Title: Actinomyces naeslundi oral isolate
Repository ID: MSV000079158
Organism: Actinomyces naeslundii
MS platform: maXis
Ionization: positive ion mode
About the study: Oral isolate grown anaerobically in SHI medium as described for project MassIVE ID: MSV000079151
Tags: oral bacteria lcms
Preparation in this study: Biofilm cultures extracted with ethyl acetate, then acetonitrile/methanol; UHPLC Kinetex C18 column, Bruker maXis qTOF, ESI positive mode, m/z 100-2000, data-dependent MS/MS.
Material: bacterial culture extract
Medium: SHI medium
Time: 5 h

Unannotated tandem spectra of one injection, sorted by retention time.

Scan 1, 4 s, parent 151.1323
strong: 134.097	135.104	136.108	151.130
weak: 95.074	105.069	106.063	107.076	110.056	120.048	120.080	121.087	128.017	132.002	134.015	134.130

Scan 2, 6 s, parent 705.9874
strong: 644.008	645.007
weak: 110.978	248.984	338.185	365.144	404.288	458.907	524.962	529.486	576.930	596.433	596.826	602.020	610.468	643.490	646.008	657.979

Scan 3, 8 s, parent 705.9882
strong: 478.005	591.897	644.011	645.007	705.984
weak: 288.932	340.873	509.936	512.740	517.987	528.776	582.013	602.026	623.847	627.042	643.509	646.016	702.735

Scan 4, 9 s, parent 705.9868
strong: 644.004	645.007	705.984
weak: 295.764	341.189	359.809	406.861	412.856	414.933	426.925	431.928	450.483	524.000	567.864	572.831	582.027	622.018	641.809

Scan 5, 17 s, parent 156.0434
strong: 112.051	156.043
weak: 112.960	113.053	140.143

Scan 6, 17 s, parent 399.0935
strong: 180.903	219.026	300.862
weak: 127.082	142.949	158.920	164.929	182.901	209.087	216.882	217.030	218.879	220.057	220.902	221.030	282.848	340.822	360.818

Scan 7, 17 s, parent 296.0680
strong: 115.036	203.053
weak: 114.890	174.897	180.904	204.055

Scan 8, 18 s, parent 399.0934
strong: 180.903	219.027
weak: 130.971	142.952	161.086	164.929	164.945	182.901	217.032	217.071	220.025	221.023	241.006	282.848	284.890	300.863	300.986	301.978

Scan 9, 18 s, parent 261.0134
strong: 98.985	116.078	164.929	229.032
weak: 126.003	127.038	140.103	142.946	146.027	146.092	155.074	158.941	201.025	203.053	220.033	244.097	249.053	259.166

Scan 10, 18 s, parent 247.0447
strong: 118.086	229.034	247.043
weak: 120.092	130.103	130.161	135.049	142.020	159.079	164.035	167.033	188.096	203.056	204.056	230.048	244.906	245.015	245.083

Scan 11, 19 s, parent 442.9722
strong: 164.929	261.058	262.906
weak: 116.993	135.003	142.945	145.050	180.901	224.889	225.034	229.029	243.044	244.896	261.012	262.062	263.010

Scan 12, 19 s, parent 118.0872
strong: 116.069	118.086

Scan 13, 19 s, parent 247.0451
strong: 118.086	247.042
weak: 98.974	116.009	129.019	130.093	131.100	136.930	148.064	149.010	163.093	170.033	191.034	200.039	204.053	228.087	229.034	230.033

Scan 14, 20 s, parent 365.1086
strong: 365.104
weak: 169.023	171.075	184.976	185.052	188.033	188.061	189.009	199.977	203.055	209.055	232.048	247.087	266.068	272.965	321.023	322.016	335.005

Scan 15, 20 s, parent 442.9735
strong: 164.928	229.030	261.058
weak: 201.038	203.049	209.003	244.893	260.012	261.011	262.025	262.061	262.905	263.010	263.069	266.071	278.875	351.045	409.180

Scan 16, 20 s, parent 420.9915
strong: 142.947	323.008
weak: 124.936	143.015	144.949	150.057	160.955	180.114	238.941	240.924	303.016	304.995	331.960

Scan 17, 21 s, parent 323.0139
strong: 142.947
weak: 99.046	118.086	124.940	127.087	132.957	145.046	154.943	164.014	168.099	186.976	200.946	203.052	215.973	228.973	231.043	271.025	289.057

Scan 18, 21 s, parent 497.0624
strong: 261.057
weak: 180.900	196.948	198.987	214.961	229.032	241.000	256.973	259.042	262.059	316.993	335.006	336.000	398.992	497.067

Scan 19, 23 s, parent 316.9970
strong: 136.929	137.045	226.962	244.970
weak: 145.065	146.991	148.066	172.950	175.020	181.064	187.105	206.022	217.031	229.030	242.138	246.752	262.983	315.153

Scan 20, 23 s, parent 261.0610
strong: 229.031	261.057
weak: 91.998	128.020	130.051	132.101	174.992	180.943	182.083	191.016	197.089	201.036	213.029	213.121	225.012	243.050	259.044	259.127

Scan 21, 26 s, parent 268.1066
strong: 136.061
weak: 110.068	121.069	121.097	129.012	129.959	132.101	132.959	137.058	138.047	141.018	144.012	147.010	170.908	172.029	182.040	182.080	247.218

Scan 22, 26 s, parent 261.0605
strong: 132.100	141.015	229.029	259.043	261.057
weak: 91.067	142.946	147.114	151.014	171.036	178.098	179.015	193.038	218.963	219.955	243.052	247.096	259.091

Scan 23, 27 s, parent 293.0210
strong: 138.053	161.068	230.138	258.130	275.007	276.144
weak: 126.059	132.100	143.053	156.982	162.996	174.991	193.000	231.136	248.157	276.004	276.104	279.081

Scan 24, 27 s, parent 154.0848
strong: 97.024	111.089	112.953	127.086	131.002	138.054	146.995

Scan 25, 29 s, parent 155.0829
strong: 127.086	155.081
weak: 96.066	101.023	103.051	107.010	109.072	110.064	110.978	114.009	118.918	128.082	132.013	136.935	137.073	138.058	140.037	145.986

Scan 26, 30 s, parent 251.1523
strong: 125.070	166.062	167.118	195.112	251.149
weak: 105.069	110.071	110.095	122.094	138.072	154.075	155.080	165.965	178.129	184.969	188.066	200.055	223.153

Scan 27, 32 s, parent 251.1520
strong: 167.116	195.111	251.148
weak: 110.069	125.070	136.931	162.144	167.087	167.965	178.135	185.100	194.128	197.060	202.974	212.090	220.110	221.108	223.151

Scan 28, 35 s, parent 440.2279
strong: 115.085	117.073	127.089	191.050	212.142	234.900	272.169	298.987	309.060	310.177	323.013	327.215	353.158	380.666	406.163	412.706	420.513	432.705

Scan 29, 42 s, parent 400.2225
strong: 129.103	155.082	244.127	301.153	386.998	400.219
weak: 123.096	141.102	175.123	220.038	228.972	283.879	287.957	294.141	356.996	358.700	367.996	379.137

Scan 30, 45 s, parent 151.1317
strong: 134.096	135.103
weak: 107.049	115.055	118.067	120.081	132.002	136.106	151.131

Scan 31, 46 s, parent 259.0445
strong: 259.042
weak: 95.082	149.942	154.079	158.976	171.004	173.096	184.946	187.101	196.148	200.084	207.017	215.977	219.115	228.042	233.923	257.206	257.245

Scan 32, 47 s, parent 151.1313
strong: 134.094	135.104	136.107	151.130
weak: 108.080	118.063	120.078	136.932

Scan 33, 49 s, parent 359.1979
strong: 189.088
weak: 105.069	143.117	147.116	159.084	163.074	168.022	171.115	171.914	184.949	190.083	241.105	245.925	295.188	313.199	316.908	331.136	331.212

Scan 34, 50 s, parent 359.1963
strong: 143.119	189.086
weak: 158.042	163.069	190.088	191.086	194.926	199.007	210.046	215.037	225.943	228.000	244.126	245.005	309.988	347.137	356.705	357.208

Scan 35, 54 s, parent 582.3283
strong: 129.100	215.136	240.135	334.670	582.320
weak: 112.075	189.162	203.045	225.121	237.147	241.136	245.937	324.886	368.185	483.271	501.045	535.137	580.280

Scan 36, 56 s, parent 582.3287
strong: 129.102	215.138	240.132	582.322
weak: 129.064	187.106	222.128	233.959	241.132	244.127	297.011	305.175	357.178	361.870	368.191	466.241	479.913	484.164

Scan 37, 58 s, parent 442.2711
strong: 230.111
weak: 168.957	189.086	231.117	233.974	242.151	304.157	308.141	329.198	345.141	352.157	364.194	387.867	393.189	394.180	396.170	440.122	440.223

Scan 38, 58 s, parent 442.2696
strong: 230.113
weak: 151.085	166.946	171.077	187.946	199.100	204.033	213.089	231.107	236.994	250.106	266.877	282.075	310.223	364.190	380.173	440.128	442.270

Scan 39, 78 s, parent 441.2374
strong: 169.133	326.171	441.236
weak: 117.071	142.005	170.138	183.005	197.124	198.135	207.032	227.098	245.116	279.025	340.153	348.993	386.384	429.462	439.726

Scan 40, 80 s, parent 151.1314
strong: 134.096	135.103	151.131
weak: 94.073	110.008	110.975	116.926	118.063	120.078	121.089	125.100	128.017	128.960	133.012	133.948	136.108	137.108	149.056

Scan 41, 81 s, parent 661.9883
strong: 659.982
weak: 234.940	312.879	369.370	391.896	400.754	413.411	458.890	533.059	536.059	552.738	593.231	602.069	641.144	641.487	645.344	650.369	658.658

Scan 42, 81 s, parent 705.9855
strong: 644.013	705.981
weak: 347.133	408.460	442.958	445.349	499.986	506.016	516.890	519.999	524.396	539.983	591.868	602.024	603.833	622.012	645.006	662.115

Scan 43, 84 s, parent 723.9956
strong: 644.003
weak: 339.988	408.967	423.384	480.925	483.219	528.021	569.098	582.008	602.016	611.890	622.039	623.027	637.687	648.137	658.239	690.052	705.963

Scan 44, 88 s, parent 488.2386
strong: 143.082	318.126	488.237
weak: 143.119	156.091	171.076	205.080	271.884	278.982	294.100	319.135	323.221	404.788	413.261	420.959	425.146	434.969	467.180

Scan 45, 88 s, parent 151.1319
strong: 134.096	135.104	151.130
weak: 93.067	110.008	114.959	118.973	119.072	120.077	121.064	121.086	122.019	122.063	128.018	132.002	133.083	136.107	142.027

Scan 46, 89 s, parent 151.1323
strong: 120.079	134.095	135.103	151.132
weak: 94.062	100.961	105.069	106.065	107.076	110.973	116.929	122.056	128.018	132.004	134.022	136.105	136.929	149.118

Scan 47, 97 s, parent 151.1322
strong: 120.081	134.095	135.104
weak: 91.050	103.061	105.071	108.077	116.935	119.077	121.082	122.106	128.985	132.004	132.080	133.079	136.106	149.122	151.133

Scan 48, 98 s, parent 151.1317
strong: 134.096	135.103
weak: 56.899	94.064	102.954	107.057	117.056	120.080	122.060	122.091	128.987	132.002	132.084	135.936	136.107	148.110	151.132

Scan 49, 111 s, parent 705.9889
strong: 602.020	644.010	645.024	646.004	705.979
weak: 355.969	472.785	518.167	537.954	553.089	557.037	581.998	599.094	602.069	607.997	616.057	620.030	622.041

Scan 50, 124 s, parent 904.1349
strong: 283.102	644.011	645.006
weak: 278.975	282.025	284.100	383.038	402.445	517.256	579.379	582.080	622.026	640.237	646.006	673.088	742.127	779.969	839.005

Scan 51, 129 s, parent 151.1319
strong: 134.094	135.104
weak: 91.052	107.066	110.978	119.067	120.079	121.090	122.100	125.096	129.017	132.000	135.967	136.103	148.117	149.064	151.129

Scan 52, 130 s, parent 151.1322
strong: 134.096	135.103	136.105	151.128
weak: 91.052	93.068	105.069	106.069	107.073	120.080	124.016	132.009	134.947	135.031	148.113

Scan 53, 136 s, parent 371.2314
strong: 169.130	215.138	272.161	371.226
weak: 127.087	157.097	176.966	179.965	192.072	216.142	247.929	273.165	287.985	296.945	297.986	325.224	329.001	342.764

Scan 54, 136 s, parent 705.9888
strong: 644.008	645.009
weak: 209.093	279.042	353.312	363.837	386.450	387.993	393.978	401.843	495.218	502.999	540.084	602.021	631.000	662.104	664.878	705.983

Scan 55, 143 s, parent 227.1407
strong: 117.934	125.071	181.098	227.137
weak: 114.053	116.972	130.022	132.969	136.109	143.084	145.926	154.121	167.036	184.938	186.117	194.976	197.128	214.098

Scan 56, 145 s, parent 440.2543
strong: 212.102	229.153	239.140	440.250
weak: 139.085	167.082	185.109	195.072	227.135	229.077	230.155	267.137	307.149	311.152	313.200	421.678	423.232	424.260

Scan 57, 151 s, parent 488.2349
strong: 230.988	285.165	352.265	417.328	424.197	424.696
weak: 183.110	203.062	264.946	280.976	299.093	313.171	358.150	437.205	455.171	467.817	470.254	478.710

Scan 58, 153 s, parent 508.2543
strong: 110.070	508.250
weak: 181.110	210.092	212.877	217.128	227.115	228.108	234.126	306.160	391.212	403.952	419.184	435.081	442.380	483.665	496.215	498.478

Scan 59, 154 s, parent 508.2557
strong: 110.070	227.113	508.249
weak: 111.074	143.115	156.075	166.057	181.101	303.089	320.069	345.145	386.657	391.202	392.239	417.052	419.208	446.281	490.777

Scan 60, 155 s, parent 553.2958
strong: 129.100	285.155	553.288
weak: 127.085	155.080	186.084	211.112	250.115	296.120	335.063	342.169	379.153	382.707	436.150	466.236	470.106	476.253	544.181
